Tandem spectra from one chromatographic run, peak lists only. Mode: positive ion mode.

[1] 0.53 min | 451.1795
<mass>86.0966 130.0483 131.0481 133.0406 135.0458 138.0661 164.0670 182.9803 185.0434 212.0748 218.0994 221.1169 227.1055 228.1160 229.1295 230.0599 230.0858 237.0716 254.1226 255.0793 257.1117 262.1117 271.1192 272.0566 272.1241 278.0732 289.1286 293.0897 317.0139 323.1003 331.1733 344.0454 361.1103 378.1232 449.1297 451.1834</mass>
<i>2 3 2 3 3 4 3 3 3 4 3 2 3 21 2 3 5 2 3 3 2 3 100 2 12 3 9 3 3 3 2 3 3 2 3 32</i>

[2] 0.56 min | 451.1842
<mass>97.0313 137.0170 146.0941 153.9986 169.0448 173.0294 174.1011 177.1143 202.0826 204.0986 211.0906 212.0704 213.0758 216.0720 217.0392 217.0602 217.1148 221.0919 228.1115 230.0822 255.0963 258.0703 271.1188 272.1231 274.0627 289.1302 291.0699 320.0447 355.0965 387.1367 409.1029 431.1735 433.1800 448.1664 449.1571 451.1794</mass>
<i>2 2 3 3 2 3 3 5 3 2 4 12 5 3 3 3 3 3 16 24 2 3 100 12 3 23 3 2 2 3 3 3 3 4 3 70</i>

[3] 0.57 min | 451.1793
<mass>85.0312 110.0737 115.0401 155.0475 158.1293 167.0862 173.0971 174.0488 174.0937 183.0315 187.9854 200.0822 200.1015 206.0943 213.0714 217.0145 227.0564 228.1140 230.0841 250.1712 253.0738 263.0941 271.1185 271.1580 272.1014 272.1241 289.1295 320.1087 345.1019 349.0753 369.1759 387.0935 431.1620 433.1804 451.1810</mass>
<i>2 2 3 3 2 2 2 2 4 4 2 3 3 2 2 3 2 10 8 2 4 2 100 4 3 8 17 3 2 2 2 2 4 3 59</i>

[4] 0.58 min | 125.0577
<mass>79.0196 79.0553 94.0439 97.0619 102.9709 105.0469 108.0544 112.0374 120.0400</mass>
<i>63 53 92 100 42 84 58 53 66</i>

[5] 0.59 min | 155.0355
<mass>81.0360 85.0675 95.0480 95.0874 97.0311 99.0424 100.0488 109.0239 109.0637 112.0302 113.0574 113.9567 125.0224 132.0420 136.0433 137.0232 137.0593 137.0972 138.0218 139.0389 155.0319</mass>
<i>6 6 7 6 9 6 7 12 7 7 8 11 12 16 10 100 14 6 9 15 85</i>

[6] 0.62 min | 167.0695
<mass>80.0481 85.0664 102.9688 107.0847 109.0669 111.1192 120.0818 121.0684 121.0825 123.0418 123.0806 124.0441 124.0878 125.0575 131.0025 131.0351 149.0565 151.1136 155.0332 165.0530 167.0685</mass>
<i>4 4 4 6 5 4 13 4 5 4 5 5 5 3 5 4 3 3 4 5 100</i>

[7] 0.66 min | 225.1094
<mass>99.0469 103.0538 105.0652 107.0493 108.0478 111.0435 122.1021 127.0381 132.0801 135.0785 143.0308 145.0134 153.0441 177.0550 178.0458 178.0796 179.0489 181.0426 181.1271 184.0303 188.0718 197.0798 198.0537 201.0677 206.0851 207.0657 207.1186 209.1060 209.1488 214.0567 221.8811 225.1114</mass>
<i>5 5 5 6 9 5 8 6 9 4 5 5 5 5 6 10 6 15 6 6 4 5 5 5 15 6 6 10 6 6 6 100</i>

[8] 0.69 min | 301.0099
<mass>84.0794 86.0584 90.0521 101.0623 107.0545 124.0372 142.0503 151.0387 153.0276 157.0750 160.0761 167.0412 180.1103 185.0813 186.0910 187.0860 193.0967 205.0378 208.0655 208.1780 213.0889 219.0419 220.0522 221.0572 222.0589 223.0539 226.1145 228.0721 229.0988 235.0120 237.0749 248.0384 273.0539 285.1032 299.1111 299.1484</mass>
<i>8 6 7 8 6 6 9 6 6 6 5 7 10 32 41 19 6 9 6 5 8 11 8 100 10 23 7 5 6 7 7 8 6 6 15 7</i>

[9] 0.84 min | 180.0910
<mass>99.0211 109.0623 118.0472 119.0367 119.0527 120.0775 121.0803 125.0646 125.0955 127.0466 135.0598 135.0791 139.0351 144.0605 145.0257 147.0461 151.0955 156.0416 157.0611 157.0898 159.0576 160.0706 161.0065 162.0826 163.0269 164.0716 171.0871 173.0540 177.0313 180.0920</mass>
<i>5 4 33 6 4 4 5 4 3 8 5 4 4 11 5 7 5 3 4 3 3 3 4 9 3 3 100 4 4 81</i>

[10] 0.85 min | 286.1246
<mass>84.0522 101.0556 102.0901 125.0969 128.0714 147.0357 153.0744 154.0917 155.0425 155.1038 157.0848 162.0830 168.0704 171.0100 171.0877 177.0528 179.9960 180.0915 181.0536 183.0653 189.0635 191.0616 199.0743 200.0863 206.0699 207.0699 207.1018 209.9767 212.1133 214.0658 215.0758 216.0548 217.0735 229.0617 265.0032 267.1179</mass>
<i>9 8 7 7 6 6 9 6 8 6 6 7 6 9 19 7 9 14 9 7 7 8 12 9 100 13 7 8 8 8 20 8 14 9 6 7</i>

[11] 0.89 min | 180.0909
<mass>83.0488 97.0670 97.0992 105.0648 109.0419 118.0460 123.0462 124.0260 125.0949 127.0030 127.0513 132.9564 133.0674 137.0270 141.0404 143.1063 144.0621 145.0023 149.0396 151.0760 162.0849 163.0295 164.0663 165.0862 170.0478 170.0769 170.9691 171.0860 178.0963 180.0907</mass>
<i>3 4 3 6 5 12 6 4 9 4 6 3 4 4 6 14 10 3 4 6 6 4 4 5 4 4 4 95 5 100</i>

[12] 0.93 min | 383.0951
<mass>84.0754 85.0291 126.0606 135.0276 137.0680 143.1174 150.0667 153.0376 167.0972 167.9941 181.0862 183.1010 184.1007 185.0388 186.0888 195.0835 199.1271 207.0636 209.0814 211.0588 214.1375 221.0313 221.0783 221.1353 223.0907 225.0799 225.1091 253.1667 288.1218 298.9988 313.0949 313.1311 349.0670 365.1642 381.0680 383.0899</mass>
<i>7 7 10 5 5 8 7 6 6 6 19 30 6 5 6 9 5 6 6 6 7 8 12 6 23 17 70 5 5 6 5 7 5 6 6 100</i>

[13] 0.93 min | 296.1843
<mass>114.0548 120.9595 129.1015 137.0303 137.0609 164.0595 164.0898 168.0485 172.0754 177.0970 179.0669 181.0414 181.0841 183.0987 184.1072 185.0971 188.0908 193.0885 195.0481 199.0801 205.0206 211.0669 218.0541 219.0666 225.1103 228.0627 233.0577 248.9633 253.1326 257.0208 262.0726 267.0994 277.0819 277.1118 279.0939 287.0519</mass>
<i>4 4 4 6 5 4 4 5 4 6 4 6 17 100 8 5 6 4 9 4 4 4 3 6 5 3 4 5 6 6 4 4 6 9 4 4</i>

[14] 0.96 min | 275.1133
<mass>83.0480 101.0281 107.0830 111.0783 134.9750 139.0527 139.0765 148.0569 150.0537 153.0638 158.0768 163.0156 167.0879 171.0744 173.0722 176.1032 180.9891 183.0718 186.0906 203.0264 206.0701 207.0288 207.0487 215.0623 215.0898 217.0784 218.1089 219.0691 230.1392 233.9624 239.0933 240.0832 248.0116 255.0211 273.1287 275.1098</mass>
<i>5 6 5 6 6 11 5 5 7 7 4 4 4 10 5 5 5 5 5 7 4 5 5 5 4 5 7 6 5 5 5 5 6 5 9 100</i>

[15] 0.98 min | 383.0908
<mass>95.0459 113.0582 150.0951 163.9771 166.0256 179.0743 181.0853 183.0983 185.0397 190.0933 193.1453 199.0974 201.0822 203.1835 209.0760 211.0651 211.0952 218.0751 221.0381 221.0736 223.0893 225.1103 226.1089 227.0918 228.1388 229.0818 233.0639 239.0833 257.0749 270.1407 300.1223 301.1248 305.1501 343.0757 363.3176 383.0963</mass>
<i>8 8 6 10 6 8 27 16 13 7 7 7 7 10 7 6 12 6 9 11 12 92 10 7 6 10 10 8 7 7 15 8 6 7 6 100</i>

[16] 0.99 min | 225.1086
<mass>83.0490 98.0948 99.0469 105.0514 109.0790 111.0767 120.0804 121.0328 122.0541 129.0521 136.0782 139.0761 150.0529 153.0738 166.0882 173.1039 179.0815 201.0078 202.0943 203.0353 207.0549 207.1009 209.0920 214.0788 225.1084</mass>
<i>5 7 7 5 7 5 7 8 5 5 5 4 4 8 5 7 4 5 4 7 12 15 4 9 100</i>

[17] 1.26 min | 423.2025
<mass>139.0379 141.0227 176.9892 185.1178 214.0487 223.0529 223.0938 224.0982 225.1096 226.1125 227.1192 256.0911 262.1446 291.0879 292.0990 319.0973 400.0310 408.1529 421.1726</mass>
<i>2 2 2 3 3 3 100 10 63 4 2 2 3 6 4 2 2 3 2</i>

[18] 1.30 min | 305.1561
<mass>97.1010 98.9745 103.0384 122.0329 137.0641 137.1011 141.0652 152.1003 163.0243 166.0599 168.1117 173.0484 176.0279 178.9842 183.0824 191.0587 204.0808 205.0736 206.1961 214.1011 215.0441 224.0865 230.0390 257.0784 257.1530 265.1340 267.0698 268.2079 268.9781 270.1120 285.0207 287.1247 295.1630 303.0782 303.1396 305.1591</mass>
<i>8 6 9 7 16 8 8 8 6 7 9 7 7 6 7 13 13 7 6 7 7 8 8 7 6 10 8 7 7 7 7 11 6 8 6 100</i>

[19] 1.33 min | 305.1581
<mass>109.0554 121.0850 125.0203 135.0792 137.0596 138.0439 155.0846 162.0624 167.0654 171.0749 173.0455 181.0225 183.1114 195.0838 200.0800 203.1287 217.0489 223.0974 223.9941 225.1135 226.9828 230.0842 238.0948 246.0732 253.1478 254.1101 256.9975 269.1730 276.0440 277.0672 283.0732 286.1348 288.1406 289.1712 303.0770 305.1570</mass>
<i>2 2 2 2 10 2 3 2 2 2 3 2 2 3 3 3 2 3 2 2 2 2 3 2 2 2 2 2 2 2 3 2 2 3 3 100</i>

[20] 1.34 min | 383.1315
<mass>139.1241 145.0201 147.0550 169.0517 181.0473 181.0855 183.0965 184.0724 184.1043 193.0423 195.0870 199.0907 209.0909 211.0611 213.0121 215.0577 223.0950 224.0955 225.1109 229.0827 231.0564 233.0686 238.0764 239.0643 260.0289 260.0926 267.0657 285.0312 290.1269 291.0758 340.1780 353.1177 355.0489 365.0833 381.1310 383.1349</mass>
<i>6 6 6 7 7 19 55 8 6 6 9 6 6 7 7 6 100 18 17 7 6 7 6 6 6 6 5 8 9 7 6 6 6 9 6 79</i>

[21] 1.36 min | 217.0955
<mass>97.0657 99.0423 102.0545 107.0801 123.0778 126.0613 127.0709 129.0833 137.0951 141.0925 144.0790 151.0837 152.1364 155.1021 156.0547 156.1064 157.0906 165.0954 166.0106 168.0617 171.0650 180.0643 181.0855 183.0084 183.1004 184.1033 186.0587 188.0789 193.0081 199.0270 201.0830 201.1113 202.1182 204.0119 204.0833 209.0812</mass>
<i>5 9 5 5 15 4 5 5 6 4 7 5 5 7 5 4 4 7 4 4 7 7 5 5 100 12 6 5 5 6 4 33 4 4 6 5</i>

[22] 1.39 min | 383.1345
<mass>93.0714 113.0695 124.9678 124.9861 145.0176 155.0413 159.0849 169.0670 181.0819 181.1006 183.0993 188.0179 199.0706 203.0574 207.0409 215.0598 220.0706 221.0799 223.0940 224.1078 225.1095 232.1071 237.1069 239.0565 243.0377 259.0961 262.0195 265.1410 275.1059 277.0692 278.1028 295.0823 304.0422 316.1287 317.1081 365.0992</mass>
<i>10 9 10 7 6 6 8 9 6 6 43 6 7 14 9 11 12 6 100 10 28 7 9 13 9 6 5 7 10 8 9 7 6 7 16 6</i>

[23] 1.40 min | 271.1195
<mass>107.0485 125.0946 125.1274 131.0447 162.0744 164.1121 165.0197 170.0968 170.9925 174.0558 178.0855 181.0510 189.1075 193.0862 194.0620 195.0949 197.0615 207.0293 208.0284 209.0672 211.0411 212.0700 214.0754 219.0607 224.0871 228.1160 229.1030 242.0776 242.1396 269.1010 271.1178</mass>
<i>14 9 11 11 12 7 11 7 6 7 9 6 6 6 6 8 8 9 6 7 7 13 7 7 9 6 6 9 8 8 100</i>

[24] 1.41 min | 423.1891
<mass>123.0407 139.0437 165.0584 184.0667 187.0949 205.0890 223.0944 224.0986 225.1105 226.1086 253.0849 259.0821 291.0870 292.0904 332.1037 363.1765</mass>
<i>2 3 4 2 3 2 100 17 30 3 2 3 12 3 2 2</i>

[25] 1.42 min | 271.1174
<mass>107.0489 109.1023 124.1110 127.0135 129.0836 138.0997 140.0896 151.0401 153.0927 155.0610 165.0239 169.0531 175.0782 181.0237 186.0930 187.0018 191.1060 193.1263 197.0637 201.0046 201.0900 202.1552 205.0088 206.0184 207.9996 211.0829 212.0690 212.9789 213.1214 218.0608 219.1986 223.0574 235.0868 237.0133 261.0577 271.1194</mass>
<i>8 6 8 7 7 6 9 21 8 10 6 7 6 8 6 9 6 5 10 8 6 8 8 6 6 9 12 7 6 8 6 7 6 7 9 100</i>

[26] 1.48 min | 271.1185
<mass>99.0487 101.0592 111.0082 116.0657 118.0702 125.0262 131.0442 137.0658 141.0559 152.0657 155.1032 169.0611 179.0695 186.0712 187.0812 192.0714 195.0040 209.0984 211.0997 212.0717 213.0877 215.0495 219.0526 225.1273 228.1126 231.0128 237.1099 240.0462 247.0166 251.1216 253.0596 255.0649 255.1536 259.0929 269.1368 271.1198</mass>
<i>4 6 7 4 6 5 6 6 5 7 4 4 5 7 6 6 5 5 8 9 5 5 5 7 11 4 5 5 4 4 4 4 5 5 5 100</i>

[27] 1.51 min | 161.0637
<mass>125.0352 126.0441 136.9945 138.0381 139.0540 147.0483 161.0636</mass>
<i>12 7 7 31 16 8 100</i>

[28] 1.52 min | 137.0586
<mass>122.0356 133.0597 137.0603</mass>
<i>13 6 100</i>

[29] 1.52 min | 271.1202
<mass>111.0822 112.0396 115.0789 116.0694 125.1084 137.0640 137.0991 149.0643 151.0317 155.0750 164.0546 169.0524 169.0780 170.0702 181.0711 185.0622 193.0808 199.0033 205.0542 210.0857 212.0787 214.9177 225.0881 227.1371 228.1121 241.0850 244.0553 247.0569 249.0882 253.0781 254.1738 255.1277 258.0753 259.0522 269.1433 271.1172</mass>
<i>8 7 7 7 12 12 11 7 11 8 8 7 8 10 7 7 7 6 8 9 17 10 9 6 17 12 9 7 8 11 9 6 7 6 8 100</i>

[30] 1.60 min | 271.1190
<mass>81.0708 113.0239 122.1029 129.0635 134.1021 135.0814 141.1302 145.0209 151.0385 152.0622 159.0785 161.0315 168.0578 169.0577 173.9846 179.0521 183.0978 185.0739 186.0970 191.1743 195.1018 197.0853 198.0573 205.0484 212.0713 215.0601 217.0819 221.0219 228.0776 228.1110 229.1182 247.0809 253.0143 253.1322 257.0747 271.1175</mass>
<i>4 3 3 3 3 3 2 4 5 3 3 3 3 4 3 4 3 3 3 3 3 3 5 3 10 2 5 3 4 14 3 2 3 3 3 100</i>
